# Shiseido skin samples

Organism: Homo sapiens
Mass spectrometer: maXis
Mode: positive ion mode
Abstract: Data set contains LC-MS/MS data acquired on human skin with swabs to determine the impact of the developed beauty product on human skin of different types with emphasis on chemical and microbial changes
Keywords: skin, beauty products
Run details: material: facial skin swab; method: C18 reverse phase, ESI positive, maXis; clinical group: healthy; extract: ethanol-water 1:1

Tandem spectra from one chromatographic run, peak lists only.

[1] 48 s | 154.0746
peak|m/e|rel. int.
1|74.976|63
2|87.027|185
3|96.033|280
4|96.996|59
5|104.901|55
6|105.039|1448
7|114.044|716
8|115.009|397
9|116.049|140
10|117.011|55
11|118.096|167
12|125.056|333
13|131.002|92
14|133.020|377
15|134.059|398
16|136.105|280
17|137.107|62
18|151.028|486
19|154.074|10000

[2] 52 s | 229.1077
peak|m/e|rel. int.
1|112.996|276
2|124.038|615
3|130.938|374
4|130.978|748
5|132.041|458
6|133.040|1476
7|135.097|399
8|142.043|497
9|149.871|108
10|161.066|748
11|162.063|10000
12|163.058|167
13|166.996|502
14|183.070|723
15|187.023|433
16|189.023|532
17|202.045|374
18|207.031|2932

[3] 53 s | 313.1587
peak|m/e|rel. int.
1|77.059|112
2|99.005|109
3|121.024|347
4|129.010|135
5|137.040|501
6|139.034|824
7|141.053|127
8|156.994|160
9|157.081|151
10|177.071|686
11|178.068|129
12|179.064|286
13|179.091|110
14|195.075|160
15|197.074|894
16|198.090|112
17|215.039|198
18|217.102|116
19|235.110|561
20|237.102|246
21|244.090|151
22|260.965|137
23|275.140|133
24|293.153|10000
25|294.155|1527
26|311.110|118
27|313.162|553

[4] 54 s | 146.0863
peak|m/e|rel. int.
1|99.026|2832
2|117.065|3516
3|118.066|3823
4|125.043|444
5|135.054|5083
6|146.085|10000

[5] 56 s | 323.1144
peak|m/e|rel. int.
1|116.953|551
2|130.978|284
3|134.975|331
4|145.971|325
5|146.972|615
6|147.984|481
7|148.989|986
8|149.158|238
9|163.940|458
10|167.006|429
11|176.009|394
12|181.011|626
13|187.005|1188
14|190.020|400
15|203.015|586
16|205.016|1212
17|206.025|731
18|207.031|5142
19|208.035|1067
20|209.028|261
21|224.039|638
22|225.047|371
23|230.045|394
24|265.071|852
25|292.095|342
26|321.099|1136
27|321.133|244
28|323.113|10000

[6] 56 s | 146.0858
peak|m/e|rel. int.
1|105.042|1625
2|117.040|1595
3|117.063|1418
4|120.043|1034
5|126.998|295
6|127.067|1816
7|135.051|1019
8|136.049|1108
9|146.088|10000

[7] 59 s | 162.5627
peak|m/e|rel. int.
1|102.973|2206
2|130.977|1824
3|133.035|1970
4|133.999|1442
5|148.992|10000
6|159.181|529

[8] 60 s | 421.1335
peak|m/e|rel. int.
1|111.113|1428
2|142.960|805
3|153.165|792
4|157.082|4468
5|172.038|805
6|193.055|1442
7|211.062|4856
8|212.076|1091
9|216.128|818
10|217.106|1285
11|241.036|6636
12|242.042|610
13|249.261|909
14|259.046|2416
15|260.049|1559
16|265.072|584
17|269.030|623
18|285.278|1182
19|287.040|10000
20|288.040|740
21|289.037|1532
22|304.992|883
23|305.051|5376
24|306.054|1571
25|307.143|1052
26|324.131|922
27|384.087|831
28|421.134|5171

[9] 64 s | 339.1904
peak|m/e|rel. int.
1|144.083|575
2|146.069|405
3|146.116|113
4|157.082|1103
5|170.058|151
6|188.070|10000
7|188.170|123
8|189.066|612
9|189.080|952
10|202.050|942
11|203.079|2026
12|203.815|302
13|205.096|9526
14|205.147|726
15|206.096|1159
16|217.984|170
17|223.080|773
18|235.120|311
19|291.164|773
20|292.171|999
21|293.163|717

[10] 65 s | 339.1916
peak|m/e|rel. int.
1|144.087|759
2|145.078|443
3|146.059|879
4|157.082|410
5|167.064|718
6|171.058|705
7|188.069|10000
8|189.074|665
9|203.043|665
10|203.073|523
11|204.080|1685
12|205.072|1248
13|205.097|8911
14|205.129|759
15|206.097|865
16|207.105|645
17|221.084|423
18|222.165|121
19|223.081|510
20|246.034|363
21|291.170|1396
22|292.161|912
23|293.181|718
24|294.163|450
25|321.712|148
26|332.045|121
27|337.100|497

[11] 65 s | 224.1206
peak|m/e|rel. int.
1|90.056|2408
2|106.038|989
3|119.002|1290
4|121.017|581
5|127.046|1548
6|134.062|1936
7|136.060|2172
8|137.009|1677
9|154.033|1914
10|154.073|1635
11|154.175|1268
12|156.071|10000
13|158.068|2517
14|158.894|495
15|165.032|2194
16|178.040|1505
17|179.067|2903
18|193.033|1892
19|195.125|2710
20|197.077|4666

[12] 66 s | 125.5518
peak|m/e|rel. int.
1|96.993|7061
2|108.026|2157
3|108.986|6472
4|114.041|7061
5|116.868|1961
6|123.049|10000

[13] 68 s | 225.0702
peak|m/e|rel. int.
1|90.054|2262
2|121.019|2969
3|139.032|10000
4|141.817|636
5|154.074|4805
6|156.073|8232
7|158.073|3674
8|158.142|530
9|161.061|4170
10|174.035|1908
11|179.070|2120
12|197.083|7065
13|213.058|2720

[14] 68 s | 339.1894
peak|m/e|rel. int.
1|144.083|1026
2|145.084|1150
3|146.056|756
4|159.098|463
5|160.080|841
6|170.057|587
7|175.135|779
8|188.070|6318
9|189.078|864
10|194.092|417
11|203.077|3193
12|204.070|617
13|205.096|10000
14|205.775|139
15|206.100|748
16|222.147|911
17|222.790|139
18|259.826|139
19|291.168|1512
20|292.173|609
21|293.156|378
22|337.104|988

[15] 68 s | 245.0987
peak|m/e|rel. int.
1|156.142|1151
2|197.041|1262
3|217.069|513
4|223.081|901
5|245.100|10000

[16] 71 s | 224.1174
peak|m/e|rel. int.
1|90.053|3079
2|113.045|474
3|139.031|2659
4|139.058|2527
5|153.100|500
6|156.070|10000
7|157.082|4316
8|158.044|553
9|158.062|1342
10|163.938|500
11|165.030|7158
12|173.052|1685
13|179.066|2343
14|186.088|1421
15|191.997|1500
16|197.077|5132
17|198.068|2659

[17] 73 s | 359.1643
peak|m/e|rel. int.
1|148.995|415
2|157.084|10000
3|157.184|218
4|158.089|1246
5|161.096|587
6|161.871|185
7|177.039|409
8|196.096|573
9|203.017|415
10|213.064|488
11|216.056|290
12|223.042|903
13|224.997|942
14|225.072|442
15|241.056|3486
16|241.810|171
17|243.014|488
18|292.691|204
19|311.136|857
20|320.194|435
21|341.233|422
22|357.137|389

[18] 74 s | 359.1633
peak|m/e|rel. int.
1|137.008|544
2|157.083|10000
3|159.078|289
4|163.079|410
5|207.027|230
6|223.010|422
7|223.047|1414
8|223.083|301
9|224.048|556
10|224.996|397
11|225.076|368
12|225.995|280
13|226.992|414
14|241.059|3196
15|242.054|364
16|243.069|381
17|245.068|493
18|291.084|540
19|291.177|343
20|311.132|1615
21|312.146|518
22|312.175|347
23|313.132|284
24|323.114|280
25|324.886|326
26|331.214|126
27|357.152|217

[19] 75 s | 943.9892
peak|m/e|rel. int.
1|261.122|300
2|407.026|749
3|437.979|300
4|444.922|1165
5|586.916|1148
6|715.193|1098
7|718.650|283
8|726.864|898
9|776.116|300
10|776.595|349
11|790.822|665
12|901.984|665
13|943.998|10000

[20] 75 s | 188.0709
peak|m/e|rel. int.
1|125.991|2460
2|143.998|3462
3|146.062|3940
4|165.030|2255
5|170.057|1686
6|188.073|10000

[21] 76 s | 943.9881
peak|m/e|rel. int.
1|233.922|461
2|488.871|2205
3|550.303|461
4|592.585|461
5|727.797|1487
6|943.979|10000

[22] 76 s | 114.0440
peak|m/e|rel. int.
1|84.506|1667
2|85.069|10000
3|102.522|10000

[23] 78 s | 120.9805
peak|m/e|rel. int.
1|80.794|417
2|84.960|10000
3|85.346|461
4|99.535|2830
5|102.971|7280

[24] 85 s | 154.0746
peak|m/e|rel. int.
1|87.028|229
2|95.083|163
3|96.034|335
4|105.038|1245
5|109.065|164
6|112.991|267
7|113.996|94
8|114.044|563
9|115.007|170
10|115.046|202
11|117.932|61
12|119.063|166
13|119.097|75
14|121.028|187
15|123.046|317
16|125.053|756
17|133.016|415
18|134.057|575
19|135.060|109
20|135.105|93
21|136.102|215
22|137.107|112
23|148.034|120
24|151.029|536
25|154.075|10000

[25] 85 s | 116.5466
peak|m/e|rel. int.
1|99.078|7349
2|105.036|8804
3|106.041|10000
4|114.034|8462

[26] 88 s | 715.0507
peak|m/e|rel. int.
1|272.893|872
2|313.925|872
3|314.845|1309
4|350.878|1163
5|368.896|1047
6|372.911|959
7|374.822|2224
8|388.979|1730
9|392.827|2456
10|410.847|1614
11|411.844|901
12|444.890|988
13|446.861|2079
14|447.857|872
15|449.850|1119
16|454.825|1235
17|464.871|1192
18|467.969|988
19|482.871|988
20|483.003|1061
21|484.994|1425
22|485.115|1207
23|498.824|1148
24|501.018|1032
25|503.973|1192
26|533.312|945
27|555.088|1410
28|580.958|10000

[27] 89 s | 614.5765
peak|m/e|rel. int.
1|154.073|10000
2|191.058|3367
3|205.013|1044
4|268.828|1206
5|307.145|2323
6|307.973|573
7|314.846|1265
8|315.002|750
9|345.001|956
10|347.421|1161
11|374.006|265
12|393.846|529
13|433.938|1279
14|462.966|794
15|483.084|823
16|488.989|573
17|505.943|1412
18|528.230|970
19|543.972|368
20|547.545|8838
21|547.707|412
22|548.037|1780
23|549.033|1000
24|553.002|1000
25|556.530|1118
26|557.029|1014

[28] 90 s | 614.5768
peak|m/e|rel. int.
1|131.003|1959
2|133.019|1196
3|154.077|7173
4|171.036|1257
5|186.893|392
6|189.048|1588
7|191.064|3813
8|247.922|1093
9|249.103|1670
10|307.132|1134
11|345.193|1649
12|346.998|1134
13|389.967|1464
14|391.097|1134
15|392.099|1299
16|403.070|804
17|450.474|1484
18|452.950|1382
19|453.940|1072
20|469.822|1237
21|517.421|1855
22|532.642|660
23|532.884|1959
24|547.527|10000
25|548.045|4124
26|556.537|1855
27|557.032|2185
28|568.546|1257

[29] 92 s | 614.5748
peak|m/e|rel. int.
1|105.039|2457
2|154.056|2795
3|154.076|7734
4|173.044|1349
5|209.075|1229
6|267.107|1326
7|307.137|4602
8|308.149|1542
9|320.889|1952
10|323.126|1807
11|331.924|1976
12|360.832|2482
13|379.868|2000
14|435.291|2096
15|456.784|1180
16|457.812|892
17|459.918|1422
18|462.477|1349
19|463.832|1036
20|465.819|2289
21|514.920|1060
22|547.528|10000
23|547.586|2651
24|548.032|3037
25|556.540|2313
26|568.038|2096
27|576.049|1638
28|586.215|1133

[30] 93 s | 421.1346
peak|m/e|rel. int.
1|160.990|1129
2|173.047|2156
3|191.062|2472
4|193.055|6987
5|193.221|1140
6|194.059|609
7|211.031|869
8|211.064|6875
9|219.036|892
10|229.072|1749
11|241.034|2686
12|242.030|858
13|259.047|1083
14|260.043|643
15|287.043|6602
16|288.043|948
17|288.930|1219
18|291.240|350
19|292.139|395
20|305.052|10000
21|305.140|497
22|306.054|1095
23|307.070|1106
24|307.147|1321
25|308.122|937
26|323.112|643
27|324.118|734
28|384.883|609

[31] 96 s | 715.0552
peak|m/e|rel. int.
1|157.079|1996
2|332.867|3945
3|348.959|1610
4|368.884|3696
5|369.885|1632
6|374.826|3333
7|392.825|2629
8|410.835|3560
9|425.484|2018
10|428.847|2654
11|446.869|4944
12|447.879|2947
13|448.876|1724
14|464.870|4988
15|466.956|7642
16|482.881|1859
17|484.955|2290
18|486.999|1610
19|545.504|2018
20|547.485|2245
21|562.518|1769
22|562.950|3718
23|564.918|1678
24|571.557|1565
25|580.950|10000
26|581.952|7231
27|582.944|2744
28|602.775|1632

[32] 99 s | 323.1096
peak|m/e|rel. int.
1|151.149|1538
2|187.017|583
3|189.043|4880
4|205.016|1671
5|207.031|2573
6|207.050|3582
7|249.937|2627
8|251.080|2891
9|266.091|2467
10|271.953|2600
11|277.093|10000
12|278.080|1353
13|278.109|1565
14|295.104|1777
15|297.091|663
16|304.112|1804
17|305.121|2361
18|318.121|2148
19|318.378|583
20|323.112|7720

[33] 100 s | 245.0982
peak|m/e|rel. int.
1|105.859|214
2|182.041|1021
3|193.055|214
4|214.944|214
5|245.102|10000

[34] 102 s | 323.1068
peak|m/e|rel. int.
1|87.041|1965
2|149.959|1777
3|189.036|1470
4|207.032|2478
5|233.065|1846
6|237.064|1230
7|240.102|308
8|243.864|1350
9|251.085|2649
10|277.099|10000
11|278.105|1128
12|278.879|547
13|279.105|1384
14|281.083|359
15|289.114|1094
16|295.108|2461
17|296.108|1145
18|297.046|1060
19|308.254|906
20|323.110|6733

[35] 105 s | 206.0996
peak|m/e|rel. int.
1|105.029|2061
2|139.052|10000
3|142.001|367
4|148.055|4648
5|154.074|1549
6|165.020|1326
7|183.983|1118
8|187.111|1790

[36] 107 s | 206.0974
peak|m/e|rel. int.
1|128.948|3459
2|139.050|10000
3|139.174|2247
4|147.023|1718
5|148.058|7476
6|152.952|2197
7|154.080|4673
8|159.080|2046
9|188.973|2096

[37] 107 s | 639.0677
peak|m/e|rel. int.
1|236.065|3062
2|257.875|2988
3|292.900|2883
4|331.003|2812
5|332.860|2847
6|334.863|3311
7|348.950|3701
8|349.026|2776
9|350.952|2598
10|352.865|10000
11|355.871|2634
12|370.877|4058
13|372.982|2419
14|374.067|3560
15|388.896|5444
16|391.094|2776
17|407.907|3630
18|408.986|4128
19|430.949|2705
20|466.951|3062
21|470.999|2527
22|487.968|2491
23|490.408|3062
24|502.984|3132
25|504.978|9858
26|540.778|5161
27|580.515|3594
28|619.928|3132

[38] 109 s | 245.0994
peak|m/e|rel. int.
1|198.957|191
2|207.031|395
3|209.048|921
4|228.001|1316
5|228.859|251
6|235.041|215
7|245.099|10000

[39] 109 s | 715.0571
peak|m/e|rel. int.
1|324.815|1115
2|332.865|1868
3|348.946|1566
4|351.877|2153
5|370.977|1250
6|374.815|1130
7|375.828|1085
8|392.838|2546
9|393.839|2637
10|400.397|1024
11|410.836|4126
12|412.840|1250
13|428.854|3523
14|429.307|1069
15|441.768|1220
16|446.872|3103
17|447.874|1385
18|448.862|1099
19|452.247|1039
20|464.874|4849
21|466.967|2832
22|467.955|1024
23|484.960|994
24|553.010|1310
25|580.957|10000
26|581.959|2922
27|582.009|1115
28|582.931|1024

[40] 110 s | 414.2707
peak|m/e|rel. int.
1|114.102|602
2|157.087|553
3|209.068|577
4|220.149|569
5|264.173|1130
6|264.200|447
7|265.190|293
8|279.010|439
9|279.065|659
10|285.078|626
11|296.162|626
12|308.206|2666
13|310.920|423
14|328.844|512
15|334.212|423
16|344.142|553
17|352.234|1902
18|358.842|756
19|358.990|561
20|377.109|602
21|386.889|406
22|393.861|504
23|412.361|447
24|414.269|10000

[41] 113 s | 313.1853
peak|m/e|rel. int.
1|101.063|2196
2|119.022|1500
3|121.084|1305
4|127.141|1565
5|133.090|2369
6|145.084|2130
7|145.117|1283
8|151.065|1870
9|151.095|1782
10|155.178|1740
11|163.100|1826
12|177.113|1718
13|179.069|1631
14|180.061|2196
15|197.072|2761
16|219.921|1804
17|235.110|1870
18|237.099|1696
19|255.066|1761
20|258.904|1587
21|267.176|1305
22|269.158|3391
23|276.908|1979
24|288.884|3240
25|293.157|7437
26|294.902|1718
27|297.234|1414
28|313.182|10000

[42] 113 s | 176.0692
peak|m/e|rel. int.
1|87.027|230
2|106.993|690
3|112.990|555
4|116.007|469
5|126.056|948
6|127.035|1102
7|130.007|594
8|136.055|776
9|141.053|1082
10|154.055|986
11|157.081|268
12|158.001|824
13|158.970|843
14|170.965|354
15|176.070|10000

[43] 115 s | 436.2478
peak|m/e|rel. int.
1|151.032|255
2|155.076|687
3|157.088|502
4|162.836|159
5|166.039|485
6|189.043|493
7|193.050|731
8|210.072|1093
9|238.078|652
10|278.051|599
11|303.066|555
12|303.112|2573
13|304.113|1022
14|305.134|634
15|307.134|634
16|319.100|573
17|320.976|555
18|321.113|775
19|323.132|969
20|324.105|106
21|337.010|159
22|339.121|1066
23|354.770|194
24|360.987|546
25|411.505|159
26|417.875|485
27|436.252|10000

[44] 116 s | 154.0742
peak|m/e|rel. int.
1|105.039|567
2|113.941|236
3|114.044|1290
4|116.051|343
5|121.030|310
6|125.003|372
7|125.051|592
8|132.005|174
9|133.016|832
10|133.055|306
11|134.059|393
12|135.102|244
13|151.031|352
14|154.077|10000

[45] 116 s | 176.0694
peak|m/e|rel. int.
1|106.993|1481
2|114.043|1182
3|141.051|2163
4|145.014|1548
5|153.031|1231
6|154.054|4026
7|154.074|1914
8|155.081|1614
9|156.065|2263
10|156.963|1947
11|158.009|1631
12|158.966|1231
13|163.024|1381
14|173.059|300
15|176.069|10000

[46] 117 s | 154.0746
peak|m/e|rel. int.
1|74.973|75
2|87.029|279
3|96.031|316
4|100.084|412
5|105.038|2186
6|106.990|404
7|109.069|437
8|113.959|58
9|114.043|975
10|115.006|742
11|122.891|62
12|125.052|604
13|125.101|529
14|134.059|1349
15|135.103|271
16|135.923|175
17|136.094|329
18|142.057|616
19|151.011|354
20|151.033|396
21|154.075|10000

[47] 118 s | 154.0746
peak|m/e|rel. int.
1|87.028|757
2|95.047|475
3|96.034|2047
4|105.038|1982
5|106.978|563
6|114.044|1696
7|121.027|592
8|125.000|440
9|125.054|2083
10|125.145|762
11|133.018|1103
12|133.980|651
13|134.060|557
14|135.945|516
15|136.071|405
16|145.069|868
17|151.025|880
18|154.075|10000

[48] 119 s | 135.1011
peak|m/e|rel. int.
1|117.092|10000
2|118.094|2654
3|133.017|2012
4|135.098|6240

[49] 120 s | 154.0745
peak|m/e|rel. int.
1|87.026|591
2|96.032|617
3|105.041|783
4|109.083|93
5|113.995|285
6|114.042|1421
7|115.007|389
8|115.991|228
9|122.024|591
10|133.021|799
11|134.058|1048
12|135.102|1276
13|136.103|872
14|143.993|306
15|144.027|436
16|151.024|762
17|154.076|10000

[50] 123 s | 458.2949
peak|m/e|rel. int.
1|157.081|202
2|202.148|177
3|217.155|190
4|220.068|204
5|226.119|196
6|246.170|776
7|262.163|174
8|264.154|227
9|264.181|913
10|266.239|196
11|283.921|359
12|308.207|1320
13|310.196|210
14|313.879|401
15|321.166|188
16|325.232|202
17|325.275|168
18|343.119|238
19|352.171|202
20|352.233|1532
21|352.271|204
22|353.231|434
23|391.100|204
24|396.254|353
25|397.269|210
26|414.223|204
27|431.962|356
28|458.295|10000

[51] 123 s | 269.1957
peak|m/e|rel. int.
1|117.091|6802
2|118.096|2111
3|135.101|10000
4|137.105|1493
5|164.172|384
6|198.931|1556
7|233.080|1066
8|233.148|1642
9|234.949|1685
10|249.011|384
11|250.090|2367
12|251.181|1259
13|252.955|1428
